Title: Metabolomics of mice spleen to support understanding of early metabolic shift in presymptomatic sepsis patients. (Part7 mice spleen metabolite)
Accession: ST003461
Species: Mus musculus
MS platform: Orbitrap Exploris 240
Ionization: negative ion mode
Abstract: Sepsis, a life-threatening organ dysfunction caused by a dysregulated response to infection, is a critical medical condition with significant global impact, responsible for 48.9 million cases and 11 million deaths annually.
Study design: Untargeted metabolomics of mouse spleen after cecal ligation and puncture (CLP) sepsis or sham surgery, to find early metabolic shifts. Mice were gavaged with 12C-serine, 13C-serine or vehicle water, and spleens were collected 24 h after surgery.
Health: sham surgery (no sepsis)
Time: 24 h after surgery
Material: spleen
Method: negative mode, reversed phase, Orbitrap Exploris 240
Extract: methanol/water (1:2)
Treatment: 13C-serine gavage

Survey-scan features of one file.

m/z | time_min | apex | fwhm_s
125.873 | 0.09 | 7.5e5 | 6
211.918 | 0.11 | 6.4e5 | 10
167.928 | 0.11 | 3.8e5 | 13
221.947 | 0.12 | 1.1e6 | 15
177.957 | 0.13 | 5.8e5 | 13
187.942 | 0.17 | 5.3e5 | 55
180.900 | 0.17 | 4.3e5 | 15
146.939 | 0.18 | 2.4e6 | 14
190.928 | 0.18 | 1.5e6 | 14
102.949 | 0.18 | 8.0e5 | 9
336.859 | 0.18 | 6.5e5 | 9
231.932 | 0.18 | 6.4e5 | 55
98.907 | 0.18 | 4.1e5 | 11
155.874 | 0.24 | 8.0e5 | 24
136.863 | 0.24 | 5.9e5 | 20
157.872 | 0.24 | 5.3e5 | 20
134.865 | 0.25 | 1.7e6 | 19
132.868 | 0.25 | 1.7e6 | 21
198.936 | 0.31 | 1.0e6 | 53
170.941 | 0.40 | 3.0e5 | 54
125.873 | 0.49 | 1.2e6 | 11
137.899 | 0.53 | 6.4e5 | 39
127.870 | 0.59 | 9.4e5 | 20
102.949 | 0.63 | 3.3e5 | 17
197.902 | 0.65 | 7.1e5 | 49
125.873 | 0.69 | 1.5e6 | 3
135.902 | 0.74 | 2.0e6 | 43
215.868 | 0.74 | 1.8e6 | 41
125.873 | 0.74 | 1.6e6 | 3
217.866 | 0.74 | 1.2e6 | 43
227.894 | 0.74 | 7.6e5 | 49
137.899 | 0.74 | 6.1e5 | 22
205.840 | 0.74 | 4.8e5 | 33
207.837 | 0.74 | 4.7e5 | 33
135.902 | 0.79 | 2.0e6 | 3
125.873 | 0.79 | 1.5e6 | 15
127.870 | 0.79 | 9.5e5 | 15
225.897 | 0.86 | 2.4e6 | 49
135.902 | 0.86 | 2.1e6 | 15
102.949 | 0.91 | 3.8e5 | 10
160.842 | 0.96 | 3.1e5 | 6
162.839 | 0.96 | 2.8e5 | 6
229.874 | 0.96 | 2.8e5 | 62
174.956 | 1.01 | 3.3e6 | 4
158.978 | 1.01 | 3.2e6 | 3
235.926 | 1.01 | 3.1e6 | 59
145.931 | 1.01 | 2.7e6 | 60
272.959 | 1.01 | 1.5e6 | 3
130.984 | 1.01 | 1.4e6 | 3
207.931 | 1.01 | 1.2e6 | 56
146.961 | 1.01 | 7.0e5 | 3
304.909 | 1.01 | 6.2e5 | 4
288.937 | 1.01 | 5.5e5 | 3
114.989 | 1.01 | 4.2e5 | 3
163.941 | 1.01 | 3.4e5 | 55
102.949 | 1.02 | 3.4e5 | 7
178.880 | 1.07 | 8.8e5 | 2
180.879 | 1.07 | 3.6e5 | 2
112.986 | 1.08 | 7.3e6 | 3
128.960 | 1.08 | 4.7e6 | 3
180.973 | 1.08 | 4.4e5 | 6
96.970 | 1.09 | 7.1e6 | 3
155.874 | 1.09 | 1.3e6 | 5
157.872 | 1.09 | 9.4e5 | 5
140.012 | 1.11 | 2.5e6 | 3
162.839 | 1.12 | 9.7e6 | 5
132.868 | 1.12 | 2.3e6 | 5
259.022 | 1.12 | 2.2e6 | 4
134.865 | 1.12 | 1.6e6 | 5
136.863 | 1.12 | 6.5e5 | 5
158.847 | 1.12 | 5.3e5 | 5
166.833 | 1.12 | 3.6e5 | 5
216.135 | 1.12 | 3.0e5 | 3
197.808 | 1.13 | 6.7e7 | 3
195.811 | 1.13 | 5.5e7 | 3
201.802 | 1.13 | 6.7e6 | 3
132.030 | 1.13 | 3.4e6 | 3
193.816 | 1.13 | 3.1e6 | 3
207.837 | 1.13 | 2.2e6 | 3
205.840 | 1.13 | 2.0e6 | 3
202.079 | 1.13 | 1.4e6 | 3
209.834 | 1.13 | 8.3e5 | 3
161.850 | 1.13 | 8.1e5 | 3
163.847 | 1.13 | 7.9e5 | 3
225.062 | 1.13 | 7.4e5 | 3
125.873 | 1.13 | 6.1e5 | 5
203.799 | 1.13 | 5.5e5 | 2
286.978 | 1.13 | 4.8e5 | 2
127.870 | 1.13 | 4.1e5 | 5
271.004 | 1.13 | 3.3e5 | 3
179.056 | 1.13 | 3.1e5 | 3
165.844 | 1.13 | 3.0e5 | 3
124.007 | 1.14 | 2.1e7 | 3
249.022 | 1.14 | 1.3e6 | 3
154.062 | 1.14 | 1.0e6 | 3
131.046 | 1.14 | 6.7e5 | 4
191.020 | 1.14 | 5.0e5 | 4
228.064 | 1.15 | 1.2e6 | 3
168.043 | 1.15 | 1.1e6 | 3
110.985 | 1.15 | 7.1e5 | 3
257.819 | 1.15 | 3.6e5 | 5
255.822 | 1.15 | 3.3e5 | 5
160.842 | 1.16 | 9.6e6 | 5
218.078 | 1.16 | 7.2e5 | 3
214.049 | 1.16 | 5.9e5 | 3
191.067 | 1.16 | 3.0e5 | 3
241.094 | 1.17 | 6.1e5 | 3
68.996 | 1.17 | 5.6e5 | 3
161.057 | 1.17 | 4.0e5 | 3
196.029 | 1.17 | 3.4e5 | 3
324.094 | 1.18 | 4.9e5 | 3
274.141 | 1.18 | 4.8e5 | 3
145.062 | 1.19 | 2.6e6 | 3
195.051 | 1.19 | 4.7e5 | 5
225.099 | 1.19 | 3.0e5 | 3
74.025 | 1.19 | 2.8e5 | 3
175.072 | 1.20 | 7.2e6 | 3
173.104 | 1.20 | 3.1e6 | 3
118.051 | 1.20 | 1.4e6 | 3
131.083 | 1.20 | 7.9e5 | 3
202.084 | 1.20 | 3.7e5 | 2
245.043 | 1.22 | 2.9e6 | 3
219.062 | 1.22 | 2.3e6 | 3
189.052 | 1.22 | 8.8e5 | 3
302.101 | 1.22 | 7.2e5 | 3
165.041 | 1.22 | 5.8e5 | 3
242.080 | 1.22 | 3.4e5 | 3
146.046 | 1.23 | 1.1e7 | 3
231.932 | 1.23 | 1.1e7 | 7
187.942 | 1.23 | 8.3e6 | 7
232.931 | 1.23 | 1.1e6 | 7
188.942 | 1.23 | 8.8e5 | 7
128.035 | 1.23 | 8.7e5 | 3
367.105 | 1.23 | 6.7e5 | 2
179.056 | 1.23 | 6.3e5 | 5
229.937 | 1.23 | 5.6e5 | 7
157.931 | 1.23 | 5.0e5 | 8
185.947 | 1.23 | 4.2e5 | 7
102.056 | 1.23 | 3.9e5 | 3
143.952 | 1.23 | 3.8e5 | 8
286.974 | 1.23 | 3.8e5 | 3
175.942 | 1.23 | 3.2e5 | 7
347.018 | 1.23 | 3.0e5 | 3
215.033 | 1.24 | 3.2e6 | 4
205.083 | 1.24 | 1.5e6 | 3
300.040 | 1.24 | 8.7e5 | 3
68.996 | 1.24 | 7.8e5 | 18
126.905 | 1.24 | 5.0e5 | 3
135.030 | 1.24 | 3.0e5 | 3
303.921 | 1.26 | 9.8e5 | 5
333.178 | 1.26 | 4.5e5 | 3
244.877 | 1.26 | 4.1e5 | 3
112.986 | 1.27 | 2.8e6 | 7
293.049 | 1.27 | 4.7e5 | 5
89.024 | 1.27 | 4.6e5 | 5
323.060 | 1.27 | 4.3e5 | 3
178.978 | 1.28 | 1.0e6 | 18
160.842 | 1.28 | 9.1e5 | 11
203.067 | 1.28 | 6.2e5 | 3
267.944 | 1.28 | 5.8e5 | 4
164.836 | 1.28 | 3.0e5 | 8
125.873 | 1.29 | 6.6e5 | 3
205.840 | 1.29 | 4.9e5 | 11
207.837 | 1.29 | 4.7e5 | 8
197.808 | 1.29 | 4.5e5 | 4
195.811 | 1.29 | 3.3e5 | 4
244.142 | 1.32 | 3.1e5 | 3
275.908 | 1.33 | 2.9e5 | 3
185.022 | 1.34 | 1.6e6 | 3
256.060 | 1.34 | 1.0e6 | 3
334.076 | 1.34 | 7.2e5 | 3
273.911 | 1.34 | 5.8e5 | 4
175.072 | 1.34 | 4.6e5 | 3
309.887 | 1.34 | 4.5e5 | 3
216.099 | 1.34 | 4.0e5 | 3
233.078 | 1.34 | 2.9e5 | 3
135.902 | 1.36 | 7.0e5 | 7
301.163 | 1.36 | 2.8e5 | 3
215.905 | 1.37 | 4.8e5 | 3
217.902 | 1.37 | 3.0e5 | 3
300.040 | 1.39 | 6.9e5 | 3
198.936 | 1.39 | 5.0e5 | 57
261.073 | 1.41 | 3.7e5 | 4
233.078 | 1.43 | 5.0e5 | 4
302.147 | 1.46 | 8.5e5 | 3
159.078 | 1.47 | 1.3e6 | 3
334.076 | 1.47 | 7.3e5 | 3
256.059 | 1.47 | 5.9e5 | 3
304.000 | 1.47 | 2.9e5 | 3
215.869 | 1.51 | 1.2e6 | 4
125.873 | 1.51 | 1.0e6 | 4
207.837 | 1.51 | 4.1e5 | 6
205.840 | 1.51 | 4.0e5 | 6
197.902 | 1.51 | 3.5e5 | 5
225.897 | 1.52 | 1.4e6 | 4
135.902 | 1.52 | 1.1e6 | 4
100.934 | 1.54 | 2.9e5 | 3
217.083 | 1.55 | 7.5e6 | 2
231.932 | 1.55 | 2.3e6 | 3
187.942 | 1.55 | 1.8e6 | 3
